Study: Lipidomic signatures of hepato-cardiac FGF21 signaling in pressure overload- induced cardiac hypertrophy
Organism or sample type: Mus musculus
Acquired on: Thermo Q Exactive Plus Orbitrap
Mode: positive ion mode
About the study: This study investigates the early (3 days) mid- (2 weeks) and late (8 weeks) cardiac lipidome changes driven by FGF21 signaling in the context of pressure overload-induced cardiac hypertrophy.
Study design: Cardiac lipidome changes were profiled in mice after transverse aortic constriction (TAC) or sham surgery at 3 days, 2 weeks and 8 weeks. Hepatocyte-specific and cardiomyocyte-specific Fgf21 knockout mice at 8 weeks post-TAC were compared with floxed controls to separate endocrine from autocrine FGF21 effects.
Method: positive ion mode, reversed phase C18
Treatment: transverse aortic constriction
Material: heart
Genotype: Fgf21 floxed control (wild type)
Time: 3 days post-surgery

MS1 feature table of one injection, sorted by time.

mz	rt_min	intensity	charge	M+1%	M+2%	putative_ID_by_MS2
225.2090	0.52	3.6e6	-	-	-
211.1936	0.52	2.4e6	-	-	-
202.1800	0.55	7.7e6	-	-	-	4-Hydroxy-1-(2-hydroxyethyl)-2,2,6,6-tetramethylpiperidine, C11H23NO2 [M+H]+
388.2531	0.55	4.2e6	-	-	-
344.2271	0.55	4.0e6	-	-	-	C14H34NO8+
239.1484	0.55	3.5e6	-	-	-
432.2796	0.55	3.1e6	-	-	-
218.1383	0.55	2.7e6	-	-	-
283.1745	0.55	2.3e6	-	-	-
160.1330	0.55	2.0e6	-	-	-
316.2111	0.58	1.3e7	-	-	-	C16H30NO5+
300.1989	0.58	7.7e6	-	-	-
188.1755	0.58	3.7e6	-	-	-	N1-Acetylspermidine, C9H21N3O [M+H]+
272.1850	0.58	2.8e6	-	-	-	C14H26NO4+
216.1703	0.58	2.8e6	-	-	-	C10H22N3O2+
170.0660	0.61	8.6e6	1	6	15
151.0351	0.61	6.8e6	-	-	-
251.1847	0.61	2.9e6	-	-	-
344.2061	0.65	4.5e6	-	-	-	C17H30NO6+
316.2476	0.65	3.7e6	-	-	-	CAR 10:0, C17H33NO4 [M+H]+
583.3772	0.68	5.3e6	2	66	-
342.2634	0.72	2.2e6	-	-	-	CAR 12:1, C19H35NO4 [M+H]+
432.2503	0.75	9.8e6	-	-	-
368.2789	0.75	3.7e6	1	22	-	CAR 14:2, C21H37NO4 [M+H]+
724.9661	0.75	2.8e6	2	84	-
483.6461	0.75	2.0e6	3	86	-
344.2790	0.78	8.4e6	-	-	-
346.3096	0.78	2.9e6	1	23	-	C23H40NO+
370.2945	0.84	1.8e7	1	23	2
304.2991	0.84	1.4e7	1	23	-
567.3637	0.84	3.4e6	1	31	-
396.3102	0.85	1.6e7	1	25	-	CAR 16:2, C23H41NO4 [M+H]+
414.3206	0.85	3.7e6	1	24	-
440.3364	0.89	4.3e6	1	26	-	CAR 18:2;O, C25H45NO5 [M+H]+
568.3394	0.92	4.1e7	1	34	-	LPC 22:6, C30H50NO7P [M+H]+
372.3099	0.95	2.6e7	1	22	-
279.1584	0.95	2.5e6	-	-	-
544.3389	0.99	1.0e7	1	30	-	LPC 20:4, C28H50NO7P [M+H]+
416.3361	0.99	3.6e6	1	24	-	CAR 16:0;O, C23H45NO5 [M+H]+
472.3413	0.99	3.1e6	1	29	-	C29H46NO4+
850.5412	0.99	2.2e6	1	53	15
494.3233	0.99	2.2e6	1	26	-
398.3256	1.02	4.9e7	1	25	3	CAR 16:1, C23H43NO4 [M+H]+
332.3304	1.06	1.0e8	1	25	3	C23H42N [M]+
520.3387	1.06	4.4e7	1	29	5	LPC 18:2, C26H50NO7P [M+H]+
448.3409	1.06	5.3e6	1	28	4	CAR 20:4, C27H45NO4 [M+H]+
678.4777	1.06	2.5e6	1	35	-
424.3412	1.07	4.5e7	1	26	4	C25H46NO4+
442.3516	1.07	1.2e7	1	27	3
590.4255	1.07	4.2e6	1	32	5	C31H60NO9+
634.4516	1.07	4.1e6	1	35	-	Nonoxynol-9, C33H60O10 [M+NH4]+
546.3991	1.10	5.2e6	1	33	5
546.3552	1.10	2.4e6	1	29	5
502.3731	1.13	4.6e6	1	30	-
458.3471	1.14	2.9e6	1	27	-	C25H48NO6+
366.3360	1.14	2.1e6	-	-	-
466.2924	1.18	4.8e6	1	24	-	LPE 17:1, C22H44NO7P [M+H]+
414.3209	1.18	2.1e6	1	24	-
484.3787	1.21	2.2e6	-	-	-
496.3388	1.25	4.2e8	1	27	5
360.3614	1.25	2.4e7	1	26	3	C25H46N+
502.3134	1.25	6.2e6	1	30	-	C29H44NO6+
530.3459	1.25	5.2e6	1	33	-
485.2898	1.25	4.7e6	-	-	-	C29H41O6+
544.3617	1.25	2.5e6	1	31	-
400.3411	1.29	4.9e7	1	25	3	C23H46NO4+
518.3204	1.29	8.0e6	1	26	3
522.3541	1.32	3.3e7	1	29	5
426.3570	1.33	1.1e8	1	27	4	CAR 18:1, C25H47NO4 [M+H]+
454.2916	1.33	4.6e6	1	23	-	LPE 16:0, C21H44NO7P [M+H]+
368.3512	1.42	3.9e6	1	24	-
654.3318	1.42	2.7e6	1	35	7
682.3629	1.42	2.3e6	1	37	8
724.4098	1.42	2.1e6	1	39	8
360.3619	1.44	3.8e7	1	27	3	C25H46N [M]+
452.3727	1.44	3.7e6	1	30	4
510.3550	1.49	5.5e6	1	27	4
524.3704	1.78	2.8e8	1	29	5
546.3513	1.78	8.6e6	1	27	4
1047.7332	1.78	4.3e6	1	58	19
582.4229	1.78	2.1e6	1	33	6
428.3725	1.81	2.2e7	1	27	4
454.3884	1.87	8.9e6	1	30	4	CAR 20:1, C27H51NO4 [M+H]+
482.3236	1.88	7.6e6	1	26	4
422.3992	1.97	2.2e6	1	31	4	C27H52NO2+
388.3936	2.05	5.2e6	1	29	4
440.4094	2.16	7.0e7	1	30	5
538.3862	2.16	3.0e6	1	27	4
381.2972	2.94	5.6e6	1	23	-
747.5929	2.94	4.0e6	1	43	11
391.2840	3.05	3.6e6	1	26	3
468.4408	3.17	4.0e7	1	31	5
708.4156	3.23	1.0e7	1	42	9
722.4307	3.23	6.4e6	1	43	9
666.3684	3.23	3.6e6	1	38	7
680.3836	3.23	2.9e6	1	41	9
621.3106	3.23	2.9e6	1	34	6	C33H51O7P2+
638.3372	3.23	2.2e6	1	34	-
340.2842	3.33	4.8e6	2	44	-
679.5626	3.33	4.6e6	1	44	10
723.5885	3.36	1.2e7	1	48	11
362.2972	3.36	7.5e6	2	48	-
385.2732	3.52	2.3e6	1	27	-
723.5883	3.55	1.0e7	1	46	11
362.2969	3.55	3.3e6	2	48	-
540.4257	3.61	1.4e7	1	34	7	C31H58NO6+
481.8738	4.03	3.7e6	2	63	-
503.8870	4.12	7.1e6	2	64	-
1006.7663	4.12	2.4e6	1	65	22
802.5382	4.26	2.5e6	1	50	14	PC 38:8, C46H76NO8P [M+H]+
354.2998	4.32	2.0e6	2	48	-
503.8866	4.35	3.2e6	2	63	-
422.3985	4.40	2.5e7	1	29	5
554.4408	4.42	8.1e6	1	34	6
751.6191	4.42	4.9e6	1	48	12
376.3125	4.42	3.1e6	2	49	-
828.5519	4.46	9.7e6	1	50	14	PC 40:9, C48H78NO8P [M+H]+
878.5646	4.72	2.2e7	1	48	14	PC 44:12, C52H80NO8P [M+H]+
786.5068	4.72	5.2e6	1	48	12
754.5383	4.74	2.3e6	1	44	10
751.6197	4.76	2.9e6	1	49	12
804.5529	4.78	6.3e6	1	48	13	PC 38:7, C46H78NO8P [M+H]+
568.4568	4.85	4.8e6	1	37	6	C33H62NO6+
778.5332	4.86	3.9e7	1	43	-	PC 36:6, C44H76NO8P [M+H]+
800.5190	4.88	2.1e6	1	46	9
780.5512	4.96	1.0e7	1	43	10
645.4768	4.96	3.2e6	2	82	-
701.5600	4.99	1.1e7	1	44	10	SM 34:2;O2, C39H77N2O6P [M+H]+
836.5223	4.99	2.5e6	1	49	14
854.5678	5.04	1.5e7	1	52	16	PC 42:10, C50H80NO8P [M+H]+
816.5510	5.08	1.9e6	1	51	14	C47H79NO8P+
826.5334	5.12	3.8e6	1	49	13
804.5472	5.13	1.2e8	1	46	10
880.5832	5.15	6.0e6	1	59	18	PC 44:11, C52H82NO8P [M+H]+
599.5027	5.15	2.2e6	1	42	8
736.4907	5.16	2.3e6	1	42	10
864.5887	5.16	2.1e6	1	58	22
754.5377	5.21	5.6e6	1	45	11
625.5178	5.29	3.6e6	1	40	9
770.5119	5.29	2.9e6	1	55	15
830.5629	5.31	1.9e9	1	50	11
184.0728	5.31	5.7e6	1	6	-	C5H15NO4P+
833.5563	5.31	3.1e6	1	13	-
902.5728	5.31	2.4e6	1	57	20
762.5060	5.34	2.2e7	1	47	9
812.5221	5.34	4.7e6	1	47	12
730.5380	5.40	1.9e7	1	42	9	PC 32:2, C40H76NO8P [M+H]+
852.5471	5.42	5.4e6	1	51	11
888.6209	5.46	2.0e6	1	51	18
517.9017	5.48	2.6e6	2	66	-
689.5594	5.49	8.7e6	1	42	8
601.5184	5.49	2.2e6	1	40	8	C39H70O5 [M+H-H2O]+
814.5349	5.55	2.0e6	1	51	6
792.5482	5.56	7.2e7	1	37	9	C45H79NO8P+
788.5207	5.66	2.5e8	1	47	11
764.5585	5.66	4.9e6	1	42	11
806.5652	5.68	2.3e8	1	51	14	PC 38:6, C46H80NO8P [M+H]+
856.5831	5.68	2.2e7	1	56	15	PC 42:9, C50H82NO8P [M+H]+
856.5659	5.68	2.9e6	1	60	16
780.5532	5.70	5.5e7	1	47	12
756.5531	5.72	6.6e7	1	45	10	PC 34:3, C42H78NO8P [M+H]+
790.5735	5.72	3.4e6	1	53	-
738.5063	5.73	2.1e6	1	50	13
832.5816	5.78	3.3e7	1	49	13
719.5699	5.78	5.7e6	1	39	10
818.5675	5.82	1.8e7	1	50	13	C47H81NO8P+
575.5028	5.82	5.9e6	1	37	7
764.5434	5.82	3.3e6	1	44	10
720.4964	5.82	2.3e6	1	43	10
814.5724	5.94	2.2e7	1	52	-
750.5068	5.94	2.5e6	1	41	12	PE 37:6, C42H72NO8P [M+H]+
782.5630	5.95	1.6e8	1	44	10
768.5543	5.96	9.0e6	1	46	12
804.5503	5.96	4.7e6	1	48	-
582.4721	6.01	2.6e6	1	35	6
814.5390	6.07	3.8e6	1	51	14
764.5230	6.08	1.1e7	1	48	12	C43H75NO8P+
738.5069	6.10	2.3e6	1	41	11
369.3505	6.17	4.2e6	1	28	-	C27H45+
882.5991	6.17	2.7e6	1	53	18	PC 44:10, C52H84NO8P [M+H]+
756.5537	6.19	2.1e7	1	43	10	PC 34:3, C42H78NO8P [M+H]+
790.5381	6.19	1.8e7	1	46	11
816.5872	6.19	1.3e7	1	51	15
776.5230	6.19	1.2e7	1	46	10
746.5119	6.19	2.0e6	-	-	-
744.5539	6.22	3.4e7	1	45	9	C41H79NO8P+
776.5581	6.22	1.2e7	1	48	9
794.5693	6.22	1.2e7	1	46	11
822.5969	6.22	9.4e6	1	49	12	C47H85NO8P+
828.5474	6.22	6.3e6	1	47	-
858.5997	6.22	3.6e6	1	55	18	PC 42:8, C50H84NO8P [M+H]+
766.5740	6.22	1.9e6	1	57	14	C44H81NO7P+
864.6213	6.25	2.3e6	1	52	-
703.5750	6.31	1.4e8	1	39	8
450.4291	6.31	2.2e6	1	33	-	C29H56NO2+
806.5643	6.34	4.2e9	1	48	11	PC 38:6, C46H80NO8P [M+H]+
184.0726	6.34	1.4e7	1	5	-	C5H15NO4P+
651.5339	6.34	3.8e6	1	44	11
928.5910	6.34	2.8e6	1	70	-
201.7657	6.36	5.5e6	-	-	-
790.5756	6.36	3.3e6	1	57	-	PC O-38:7, C46H80NO7P [M+H]+
740.5217	6.39	6.8e6	1	43	10	C41H75NO8P+
772.5272	6.41	8.5e7	1	47	12
706.5380	6.46	4.1e7	1	40	9	PC 30:0, C38H76NO8P [M+H]+
770.5687	6.46	4.7e6	1	47	-	C43H81NO8P+
778.5740	6.48	3.9e6	1	49	14
746.5116	6.53	2.0e6	1	48	10
832.5800	6.55	5.7e8	1	51	15	PC 40:7, C48H82NO8P [M+H]+
836.5409	6.62	7.4e7	1	52	14	PS 40:6, C46H78NO10P [M+H]+
729.5909	6.62	2.5e7	1	42	9
792.5901	6.62	1.9e6	1	47	12
792.5537	6.72	4.3e6	1	47	-
734.5126	6.72	3.3e6	1	46	12
732.5541	6.74	9.3e7	1	45	9
766.5741	6.74	8.5e6	1	43	-
627.5346	6.75	6.5e7	1	43	10
904.5893	6.75	3.2e7	1	53	15
887.5630	6.75	1.5e7	1	52	15
904.5676	6.75	5.6e6	1	56	14
887.5419	6.75	2.6e6	1	38	-
858.5988	6.81	1.9e7	1	56	15	PC 42:8, C50H84NO8P [M+H]+
858.5797	6.81	2.7e6	1	51	17
782.5653	6.85	1.8e9	1	49	14
764.5222	6.85	1.1e9	1	47	12	PE 38:6, C43H74NO8P [M+H]+
184.0729	6.85	9.4e6	-	-	-	C5H15NO4P+
623.5026	6.85	6.9e6	1	44	10
748.5276	6.90	6.7e6	-	-	-	C43H75NO7P+
760.5279	6.90	2.5e6	1	46	16
722.5115	6.93	7.5e6	1	46	12	C41H73NO7P+
808.5819	6.97	7.6e8	1	52	14
742.5746	6.99	2.4e6	1	47	-
790.5368	7.01	7.0e8	1	45	11
705.5908	7.01	4.3e7	1	42	9
820.5815	7.01	3.9e7	1	48	11	C47H83NO8P+
603.5341	7.01	1.2e7	1	41	10
880.5898	7.01	4.9e6	1	50	18	C45H87NO13P+
774.5427	7.01	3.1e6	1	46	14
863.5636	7.01	2.4e6	1	45	15	C45H83O13P [M+H]+
749.5327	7.03	6.2e6	1	44	-
649.5185	7.03	4.3e6	1	47	8
577.5184	7.05	3.3e7	1	38	8	C37H69O4+
766.5586	7.05	1.6e7	1	48	10
758.5669	7.12	1.6e9	1	39	7	PC 34:2, C42H80NO8P [M+H]+
790.5675	7.12	1.1e9	1	50	15
834.5993	7.12	2.1e7	1	52	15	PC 40:6, C48H84NO8P [M+H]+
184.0730	7.12	1.0e7	-	-	-	C5H15NO4P+
812.5401	7.12	4.4e6	1	51	18	C44H79NO10P+
761.5597	7.15	2.8e6	1	10	-
838.5574	7.20	2.7e6	1	53	18
780.5517	7.20	2.2e6	1	44	-
429.3718	7.22	2.1e6	-	-	-	C29H49O2+
724.5276	7.28	3.9e6	1	38	-
651.5343	7.28	2.1e6	-	-	-
717.5907	7.29	1.1e7	1	46	10	SM 35:1;O2, C40H81N2O6P [M+H]+
816.5540	7.29	3.5e6	1	73	25
867.5843	7.29	2.3e6	1	55	17
820.5832	7.32	1.8e8	1	53	14	C47H83NO8P+
784.5791	7.34	6.0e8	1	42	8
816.5888	7.34	9.9e7	1	61	17	PC O-40:8, C48H82NO7P [M+H]+
740.5231	7.34	9.1e7	1	45	10
184.0730	7.34	5.1e6	-	-	-
788.5433	7.38	2.3e6	1	51	-
603.5341	7.43	3.9e6	1	38	9	C39H71O4+
846.5988	7.45	4.4e6	1	51	14
720.5542	7.47	1.9e7	1	42	10	PC 31:0, C39H78NO8P [M+H]+
790.5584	7.47	8.0e6	-	-	-
792.5843	7.52	3.4e8	1	47	12	C46H83NO7P+
730.5405	7.52	2.3e6	1	51	-	PC 32:2, C40H76NO8P [M+H]+
778.5386	7.55	6.2e6	1	48	-
766.5380	7.57	1.1e8	1	46	11
629.5499	7.57	4.6e6	1	40	9
906.6053	7.57	2.1e6	1	59	19	PI 38:3, C47H85O13P [M+NH4]+
796.5833	7.58	4.1e6	1	52	-
834.5988	7.61	1.9e7	1	52	15	PC 40:6, C48H84NO8P [M+H]+
808.5830	7.67	1.1e8	1	54	-
818.6036	7.67	7.9e7	1	51	14	PC O-40:7, C48H84NO7P [M+H]+
716.5232	7.67	3.9e7	1	40	9	C39H75NO8P+
743.6072	7.67	6.1e6	1	52	9
747.5748	7.67	5.9e6	-	-	-
793.5567	7.67	3.7e6	1	26	-
1464.0398	7.70	4.0e6	1	92	46
790.5390	7.70	3.0e6	1	55	-	C45H77NO8P+
692.5585	7.70	2.5e6	1	35	11	PC O-30:0, C38H78NO7P [M+H]+
766.5728	7.72	1.4e8	1	48	12	C44H81NO7P+
748.5236	7.74	7.6e8	1	42	7
1496.0449	7.74	2.4e7	1	75	29
607.5078	7.74	2.9e6	1	41	8
835.6306	7.74	2.1e6	1	51	17
184.0730	7.78	2.4e6	1	5	-	C5H15NO4P+
746.5713	7.82	1.5e7	-	-	-
860.6150	7.82	2.2e6	1	49	17
778.5378	7.87	4.8e7	1	46	11	PE 39:6, C44H76NO8P [M+H]+
796.5832	7.92	4.8e7	1	49	13	C45H83NO8P+
742.5391	7.92	3.6e7	1	42	10	C41H77NO8P+
804.5881	7.92	1.1e7	1	51	11
774.5409	7.95	3.2e8	1	45	10	C45H77NO7P+
810.5986	7.95	2.9e7	1	48	13	PC 38:4, C46H84NO8P [M+H]+
718.5750	7.98	2.6e6	1	40	10	PC O-32:1, C40H80NO7P [M+H]+
804.5536	8.01	2.3e6	1	49	-
822.5997	8.02	9.4e6	1	51	14	C47H85NO8P+
750.5436	8.11	1.5e7	1	48	12
742.5752	8.13	4.8e7	1	45	10	PC O-34:3, C42H80NO7P [M+H]+
766.5392	8.13	1.2e7	1	44	8	C43H77NO8P+
768.5901	8.15	2.4e7	1	44	11	PC O-36:4, C44H82NO7P [M+H]+
804.5896	8.24	1.5e7	1	53	11	C47H83NO7P+
794.6041	8.28	5.0e7	1	47	12	PC O-38:5, C46H84NO7P [M+H]+
772.5848	8.28	3.4e7	1	44	10	C43H83NO8P+
856.5782	8.30	3.2e6	1	53	12	C48H84NO8P [M+Na]+
776.5595	8.32	6.6e6	1	49	11
798.6014	8.32	2.5e6	1	65	16	C45H85NO8P+
800.5586	8.32	2.0e6	1	57	14
810.6011	8.34	2.7e7	1	50	15
820.6221	8.34	5.3e6	1	46	13
724.5278	8.35	5.4e7	1	45	10	C41H75NO7P+
834.5955	8.40	3.8e9	1	50	12	PC 40:6, C48H84NO8P [M+H]+
184.0727	8.40	1.1e7	1	8	-	C5H15NO4P+
208.7734	8.40	5.0e6	-	-	-
731.6064	8.43	7.8e7	1	44	10	SM 36:1;O2, C41H83N2O6P [M+H]+
744.5893	8.46	2.0e7	1	44	11
750.5422	8.50	7.2e7	1	45	13
860.6124	8.50	2.8e7	1	54	14
754.5369	8.50	7.4e6	1	45	-	PE 37:4, C42H76NO8P [M+H]+
860.5944	8.53	2.4e6	1	44	14
768.5526	8.53	2.3e6	1	45	16
762.5423	8.57	5.5e6	1	48	11	C44H77NO7P+
734.5656	8.59	6.1e8	1	38	10
1468.1287	8.59	1.3e7	1	92	45
792.5898	8.59	6.4e6	1	51	-
1484.1021	8.59	2.8e6	1	81	39
770.6039	8.65	6.5e6	1	48	11
806.6057	8.65	2.5e6	1	61	15	C47H84NO7P [M+H]+
682.5405	8.67	3.7e6	1	46	11
1494.1440	8.70	5.9e6	1	80	37
776.5559	8.73	1.4e7	1	48	11
610.1834	8.77	3.0e6	1	50	37
700.5280	8.81	2.5e7	1	42	10
184.0730	8.81	6.6e6	-	-	-	C5H15NO4P+
757.6246	8.83	3.2e7	1	33	7	SM 38:2;O2, C43H85N2O6P [M+H]+
1460.1023	8.83	3.5e6	1	93	42
760.5813	8.86	1.2e9	1	44	11
782.5646	8.88	4.2e6	1	46	-	C42H82NNaO8P+
730.5387	8.88	2.2e6	1	48	14
762.5425	8.92	1.6e7	1	56	15
752.5604	8.92	4.7e6	1	50	12	C43H79NO7P+
726.5432	9.05	8.2e6	1	42	9
794.6037	9.05	2.9e6	-	-	-	C46H85NO7P+
184.0730	9.08	7.5e6	1	6	-	C5H15NO4P+
810.5974	9.10	1.3e9	1	51	14	PC 38:4, C46H84NO8P [M+H]+
792.5520	9.16	1.5e9	1	46	11	PE 40:6, C45H78NO8P [M+H]+
651.5343	9.16	1.0e7	1	50	12
879.6572	9.16	3.2e6	1	50	18
836.6128	9.23	3.4e8	1	53	15
818.5670	9.23	2.6e7	1	54	14
809.6528	9.23	2.4e6	-	-	-
605.5497	9.29	2.4e6	1	45	10	C39H73O4+
692.5223	9.29	2.4e6	1	37	11	PE 32:0, C37H74NO8P [M+H]+
834.5811	9.32	7.6e6	1	39	-
848.6138	9.34	1.0e7	1	54	15	C49H87NO8P+
862.6302	9.34	2.0e6	1	54	15	PC 42:6, C50H88NO8P [M+H]+
750.5435	9.37	7.8e6	1	48	-	C43H77NO7P+
733.6219	9.41	3.0e6	1	45	11	SM 36:0;O2, C41H85N2O6P [M+H]+
794.6032	9.47	3.1e6	1	47	13	C46H85NO7P+
818.6037	9.48	5.4e7	1	53	14	PC O-40:7, C48H84NO7P [M+H]+
184.0730	9.50	3.8e6	1	6	-	C5H15NO4P+
786.5952	9.52	7.5e8	1	46	10	PC 36:2, C44H84NO8P [M+H]+
718.5383	9.53	1.3e7	1	41	10	PE 34:1, C39H76NO8P [M+H]+
663.4543	9.58	5.3e7	1	47	10
680.4804	9.58	1.6e7	1	43	9
813.6182	9.58	9.6e6	1	25	6
808.5804	9.58	4.3e6	1	52	-
750.5590	9.60	8.4e7	1	49	12
764.5746	9.60	4.6e7	1	51	14
708.5117	9.60	1.3e7	1	46	12
722.5272	9.60	1.2e7	1	48	12
736.5428	9.60	4.7e6	1	44	-
778.5908	9.60	3.4e6	1	52	13
738.5434	9.70	2.0e6	1	44	11	C42H77NO7P+
848.6136	9.78	1.1e8	1	56	17	C49H87NO8P+
768.5498	9.79	5.7e8	1	42	8
745.6227	9.79	5.3e7	1	46	11	SM 37:1;O2, C42H85N2O6P [M+H]+
627.5344	9.82	5.0e6	1	44	10
771.6371	9.83	3.4e6	1	56	15
718.5752	9.85	1.4e7	1	43	10	PC O-32:1, C40H80NO7P [M+H]+
744.5545	9.85	7.8e6	1	44	11
776.5580	9.88	4.1e6	1	48	11
794.5678	9.89	4.9e7	1	49	13
748.5859	9.93	9.2e6	1	42	10	PC 33:0, C41H82NO8P [M+H]+
634.5408	9.98	4.6e6	1	42	9
796.6209	10.00	2.1e6	1	54	14
820.6202	10.05	1.7e7	1	50	13	PC O-40:6, C48H86NO7P [M+H]+
775.6049	10.13	5.5e6	-	-	-
862.6306	10.15	1.0e7	1	56	14	PC 42:6, C50H88NO8P [M+H]+
790.6087	10.21	2.7e6	1	49	14
744.5549	10.23	8.9e7	1	43	9	C41H79NO8P+
744.5889	10.23	3.1e7	1	41	10
775.5891	10.23	2.5e6	-	-	-
836.6134	10.26	1.0e8	1	58	17
771.6394	10.26	1.5e7	1	39	9	SM 39:2;O2, C44H87N2O6P [M+H]+
812.6142	10.28	8.5e7	1	50	13	PC 38:3, C46H86NO8P [M+H]+
774.6025	10.28	1.4e7	-	-	-
